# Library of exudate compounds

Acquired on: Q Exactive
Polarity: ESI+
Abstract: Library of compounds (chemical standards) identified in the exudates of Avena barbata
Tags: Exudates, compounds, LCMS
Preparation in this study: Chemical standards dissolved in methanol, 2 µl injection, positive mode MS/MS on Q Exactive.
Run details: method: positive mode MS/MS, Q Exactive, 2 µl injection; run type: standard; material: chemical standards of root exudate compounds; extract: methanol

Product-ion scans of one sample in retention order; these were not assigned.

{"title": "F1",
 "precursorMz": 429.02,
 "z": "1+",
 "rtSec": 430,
 "data": [[59.0615, 100], [104.9931, 1], [107.9674, 1], [138.9926, 8], [151.9697, 1], [179.0363, 1], [199.0514, 1], [232.2858, 1], [262.9827, 1], [330.9199, 1], [343.9540, 2], [344.9878, 1], [361.9635, 27], [370.9638, 87], [371.9614, 9], [402.0054, 15], [429.0160, 2]]}

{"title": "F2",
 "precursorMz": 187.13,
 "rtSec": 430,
 "data": [[83.0864, 3], [88.0224, 25], [104.9930, 100], [105.0487, 1], [105.9965, 2], [187.1269, 32]]}

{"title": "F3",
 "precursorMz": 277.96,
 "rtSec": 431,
 "data": [[57.0710, 4], [104.9930, 100], [105.9964, 1], [107.9674, 18], [149.0238, 45], [157.0501, 19], [158.0536, 3], [203.0922, 1], [205.0866, 2], [277.9576, 1]]}

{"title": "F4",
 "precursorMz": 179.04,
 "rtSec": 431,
 "data": [[52.9503, 1], [54.0686, 1], [59.0502, 2], [67.0206, 1], [69.9309, 1], [73.0294, 3], [88.0225, 16], [109.0770, 1], [111.0675, 1], [120.9833, 6], [138.9933, 100], [141.9673, 1], [161.0963, 2], [162.0090, 7]]}

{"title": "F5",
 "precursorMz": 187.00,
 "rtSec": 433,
 "data": [[83.0864, 4], [88.0224, 25], [104.9930, 100], [105.9964, 1], [142.0691, 1]]}

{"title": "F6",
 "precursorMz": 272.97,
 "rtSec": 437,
 "data": [[104.9932, 17], [107.9676, 22], [199.1349, 5], [203.0330, 36], [245.2738, 4], [272.9707, 100]]}

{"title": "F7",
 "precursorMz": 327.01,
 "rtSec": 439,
 "data": [[98.9850, 100], [104.9932, 4], [107.9675, 1], [116.9955, 1], [174.9928, 72], [251.0010, 32], [327.0079, 4]]}

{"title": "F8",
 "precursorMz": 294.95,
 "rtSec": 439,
 "data": [[87.8768, 2], [101.0608, 2], [151.1334, 2], [157.0505, 3], [184.0197, 15], [240.0825, 10], [254.8984, 2], [287.1044, 2], [294.9526, 100]]}

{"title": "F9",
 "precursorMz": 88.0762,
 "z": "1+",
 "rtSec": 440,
 "data": [[70.0662, 25], [71.0695, 1], [72.0454, 7], [72.0818, 12], [88.0766, 100]]}

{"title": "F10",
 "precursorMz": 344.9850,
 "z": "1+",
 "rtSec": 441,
 "data": [[104.9931, 69], [155.8593, 1], [180.9796, 1], [262.9824, 100], [263.9867, 4], [327.2010, 1], [335.9264, 1], [340.6969, 1], [344.9849, 14]]}

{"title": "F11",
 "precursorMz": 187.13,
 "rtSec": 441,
 "data": [[83.0865, 3], [88.0225, 31], [104.9931, 100], [105.0490, 1], [105.9962, 3], [142.0691, 2], [187.1270, 41]]}

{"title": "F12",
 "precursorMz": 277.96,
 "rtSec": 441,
 "data": [[57.0710, 4], [104.9931, 100], [107.9677, 14], [149.0240, 31], [157.0501, 17], [158.0532, 1], [203.0917, 1], [236.1751, 1]]}

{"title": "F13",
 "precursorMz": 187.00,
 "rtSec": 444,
 "data": [[83.0864, 4], [88.0225, 31], [104.9931, 100], [105.0490, 1], [105.9964, 1], [142.0691, 2]]}

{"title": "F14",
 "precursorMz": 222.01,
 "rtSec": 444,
 "data": [[69.9248, 2], [73.9814, 2], [98.9762, 69], [116.9867, 75], [134.9971, 56], [140.0024, 58], [142.9106, 2], [149.0242, 16], [153.0069, 3], [158.0131, 100], [176.0240, 9], [177.0553, 5], [180.9796, 33], [180.9950, 6], [198.9896, 28]]}

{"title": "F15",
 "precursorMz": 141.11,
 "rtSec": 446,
 "data": [[56.9659, 2], [58.0663, 9], [71.0614, 9], [74.0975, 5], [85.0770, 49], [86.0804, 1], [95.0864, 1], [98.0721, 27], [98.9762, 22], [99.0755, 2], [99.9797, 2], [112.0877, 100], [113.0910, 4], [116.9867, 26], [117.9901, 5], [118.9680, 1], [118.9828, 1], [119.0194, 7], [123.0811, 1], [134.9971, 28], [136.0010, 4], [137.0299, 2]]}

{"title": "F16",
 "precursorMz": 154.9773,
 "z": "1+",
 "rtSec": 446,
 "data": [[58.0662, 1], [59.0741, 1], [69.9621, 6], [71.9414, 1], [81.0709, 1], [95.0612, 42], [109.1020, 1], [110.9882, 1], [113.9517, 1], [131.9309, 3], [131.9619, 63], [136.0528, 1], [149.9726, 100], [150.9761, 1], [154.9783, 9]]}

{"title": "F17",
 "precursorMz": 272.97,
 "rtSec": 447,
 "data": [[58.0613, 4], [104.9930, 9], [107.9678, 20], [186.9965, 8], [199.1349, 5], [203.0333, 24], [220.7860, 5], [272.9706, 100]]}

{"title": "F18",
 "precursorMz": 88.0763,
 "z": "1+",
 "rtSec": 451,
 "data": [[70.0662, 25], [72.0454, 8], [72.0818, 14], [88.0766, 100]]}

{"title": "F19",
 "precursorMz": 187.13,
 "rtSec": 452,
 "data": [[83.0866, 8], [88.0225, 58], [104.9931, 100], [105.0485, 2], [105.9963, 1], [142.0690, 3], [187.1271, 78]]}

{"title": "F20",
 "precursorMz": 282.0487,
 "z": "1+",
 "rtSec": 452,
 "data": [[60.9096, 3], [98.0776, 3], [104.9931, 32], [114.9621, 57], [120.1051, 3], [171.0248, 23], [227.0867, 4], [258.9983, 5], [259.0866, 12], [264.0589, 3], [277.0081, 6], [277.0963, 5], [282.0489, 100]]}

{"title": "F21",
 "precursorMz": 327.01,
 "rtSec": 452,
 "data": [[59.0615, 2], [98.9850, 100], [174.9928, 65], [194.0424, 2], [212.0525, 3], [251.0010, 33], [327.0098, 3]]}

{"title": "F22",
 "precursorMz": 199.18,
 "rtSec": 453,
 "data": [[69.0709, 4], [74.0974, 42], [98.9762, 6], [100.0766, 14], [111.1175, 5], [116.9726, 15], [116.9860, 6], [131.9960, 12], [134.9593, 1], [134.9970, 6], [148.9627, 2], [152.9698, 4], [157.9752, 34], [158.0128, 2], [158.9732, 1], [175.9858, 100], [176.0241, 2], [176.9882, 4], [193.9958, 1], [199.1813, 43]]}

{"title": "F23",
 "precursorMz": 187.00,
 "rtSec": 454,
 "data": [[83.0864, 12], [88.0224, 85], [104.9930, 100], [105.0488, 2], [130.9385, 2], [142.0692, 2]]}

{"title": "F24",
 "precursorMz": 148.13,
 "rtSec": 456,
 "data": [[65.0396, 1], [88.1068, 69], [88.9789, 1], [89.1100, 3], [105.0344, 1], [121.0291, 10], [123.9651, 1], [148.1275, 100]]}

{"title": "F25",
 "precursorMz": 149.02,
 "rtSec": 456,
 "data": [[65.0397, 1], [87.0448, 1], [88.1068, 75], [89.1102, 6], [93.0345, 1], [105.0345, 2], [121.0290, 12], [149.0240, 100]]}

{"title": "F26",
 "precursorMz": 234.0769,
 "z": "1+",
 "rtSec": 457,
 "data": [[50.9203, 1], [88.0224, 3], [101.0601, 3], [112.0740, 13], [144.9936, 66], [155.0711, 2], [173.0814, 7], [179.1076, 2], [217.1082, 36], [234.0778, 100]]}

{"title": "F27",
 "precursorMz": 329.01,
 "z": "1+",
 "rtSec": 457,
 "data": [[59.0614, 3], [98.9850, 100], [104.9932, 5], [174.9929, 36], [176.9899, 16], [247.0042, 3], [251.0010, 6], [252.9981, 14], [329.0060, 3]]}

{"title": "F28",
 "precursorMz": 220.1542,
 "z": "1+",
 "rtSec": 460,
 "data": [[89.0611, 1], [114.0921, 2], [203.1441, 1], [205.1594, 6], [220.1554, 100]]}

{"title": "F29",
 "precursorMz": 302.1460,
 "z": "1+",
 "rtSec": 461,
 "data": [[59.0615, 100], [60.0567, 11], [112.0513, 30], [244.0937, 8]]}

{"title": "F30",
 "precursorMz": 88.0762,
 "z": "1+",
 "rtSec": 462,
 "data": [[70.0662, 25], [72.0454, 7], [72.0818, 18], [88.0766, 100]]}

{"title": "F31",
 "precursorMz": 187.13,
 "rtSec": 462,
 "data": [[83.0865, 6], [88.0224, 54], [104.9931, 100], [105.0488, 1], [105.9964, 3], [130.9387, 1], [142.0689, 3], [187.1270, 78]]}

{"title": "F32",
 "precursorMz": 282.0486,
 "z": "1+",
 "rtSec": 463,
 "data": [[58.9007, 3], [104.9932, 50], [114.9620, 92], [171.0244, 39], [200.2026, 4], [258.9988, 16], [277.0074, 6], [282.0486, 100]]}

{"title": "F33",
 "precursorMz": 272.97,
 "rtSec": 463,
 "data": [[107.9682, 6], [151.0078, 5], [192.0912, 12], [203.0330, 23], [272.9700, 100]]}

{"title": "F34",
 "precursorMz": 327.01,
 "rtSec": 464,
 "data": [[98.9850, 100], [104.9932, 1], [174.9926, 67], [251.0006, 30], [327.0092, 4]]}

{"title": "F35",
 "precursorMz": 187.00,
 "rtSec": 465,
 "data": [[83.0864, 6], [88.0224, 48], [104.9930, 100], [105.0490, 2], [105.9964, 2], [142.0691, 3]]}

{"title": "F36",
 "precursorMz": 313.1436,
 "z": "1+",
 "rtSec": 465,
 "data": [[91.0551, 100], [92.0587, 5], [149.0239, 58], [150.0275, 3], [205.0861, 4], [272.9708, 11], [289.9509, 1]]}

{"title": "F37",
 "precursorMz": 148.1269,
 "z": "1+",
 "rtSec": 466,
 "data": [[88.1068, 67], [88.9789, 2], [89.1100, 2], [121.0290, 6], [123.9649, 2], [130.0868, 2], [148.1274, 100]]}

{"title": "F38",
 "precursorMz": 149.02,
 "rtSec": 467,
 "data": [[61.0451, 1], [65.0396, 1], [73.0657, 1], [88.1068, 37], [88.9788, 3], [89.1100, 4], [105.0340, 1], [121.0290, 10], [125.9983, 1], [149.0238, 100]]}

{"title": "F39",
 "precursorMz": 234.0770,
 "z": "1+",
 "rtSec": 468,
 "data": [[83.0791, 1], [88.0224, 6], [101.0603, 2], [107.9668, 2], [112.0739, 18], [144.9935, 70], [155.0706, 2], [173.0808, 6], [187.8837, 2], [193.1308, 2], [210.9005, 9], [217.1078, 26], [228.7490, 1], [234.0778, 100]]}

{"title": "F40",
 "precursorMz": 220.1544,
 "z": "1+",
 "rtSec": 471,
 "data": [[62.9828, 1], [70.0662, 1], [87.0452, 1], [114.0920, 2], [196.7746, 1], [203.1436, 2], [205.1593, 8], [220.1553, 100]]}

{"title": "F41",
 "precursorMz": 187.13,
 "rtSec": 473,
 "data": [[83.0865, 6], [88.0225, 57], [104.9931, 100], [105.0486, 1], [105.9963, 1], [142.0694, 3], [187.1270, 79]]}

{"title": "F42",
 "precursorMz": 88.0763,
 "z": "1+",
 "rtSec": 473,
 "data": [[70.0662, 24], [72.0454, 6], [72.0818, 16], [88.0766, 100]]}

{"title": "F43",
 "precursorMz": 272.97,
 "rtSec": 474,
 "data": [[51.9278, 2], [104.0328, 3], [104.9934, 3], [107.0715, 3], [107.9677, 5], [203.0338, 13], [272.9706, 100]]}

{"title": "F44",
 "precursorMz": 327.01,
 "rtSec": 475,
 "data": [[98.9851, 100], [174.9929, 64], [251.0010, 28], [327.0123, 2]]}

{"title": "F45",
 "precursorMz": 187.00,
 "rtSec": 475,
 "data": [[83.0864, 10], [88.0225, 71], [104.9931, 100], [105.0488, 4], [130.9395, 1], [142.0692, 5]]}

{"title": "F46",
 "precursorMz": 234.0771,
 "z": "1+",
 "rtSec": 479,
 "data": [[55.0840, 1], [66.9839, 1], [71.0274, 1], [88.0223, 7], [101.0607, 2], [111.0442, 2], [112.0739, 15], [144.9935, 72], [155.0704, 1], [173.0814, 4], [179.1066, 2], [186.0445, 1], [187.8831, 1], [193.1319, 1], [210.8993, 7], [217.1077, 25], [234.0776, 100]]}

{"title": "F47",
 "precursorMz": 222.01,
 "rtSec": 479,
 "data": [[94.0311, 2], [98.9761, 71], [116.9865, 78], [125.1118, 3], [134.9970, 48], [140.0022, 53], [149.0242, 20], [153.0075, 10], [158.0131, 100], [176.0233, 12], [177.0552, 9], [180.9792, 21], [198.9899, 23], [206.1637, 3]]}

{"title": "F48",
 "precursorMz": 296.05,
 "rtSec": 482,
 "data": [[59.0503, 6], [60.9869, 3], [88.0765, 20], [101.0603, 4], [123.9500, 3], [128.9540, 5], [184.0199, 100], [227.0385, 4], [232.7740, 4], [240.0827, 60], [250.9893, 15], [269.0346, 7]]}

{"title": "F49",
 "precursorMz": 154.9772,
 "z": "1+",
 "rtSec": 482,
 "data": [[58.0662, 3], [59.0740, 3], [69.9621, 3], [73.0771, 2], [75.0581, 1], [95.0612, 95], [95.0862, 1], [96.0644, 2], [101.9712, 1], [109.1019, 2], [131.9316, 2], [131.9619, 64], [149.9724, 100], [154.9778, 11]]}

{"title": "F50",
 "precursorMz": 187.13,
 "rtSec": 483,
 "data": [[83.0862, 8], [88.0224, 73], [89.0261, 1], [104.9930, 57], [105.0486, 3], [130.9393, 1], [142.0690, 3], [187.1269, 100]]}

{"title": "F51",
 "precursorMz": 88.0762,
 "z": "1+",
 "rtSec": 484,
 "data": [[70.0661, 25], [72.0454, 7], [72.0818, 14], [88.0766, 100]]}
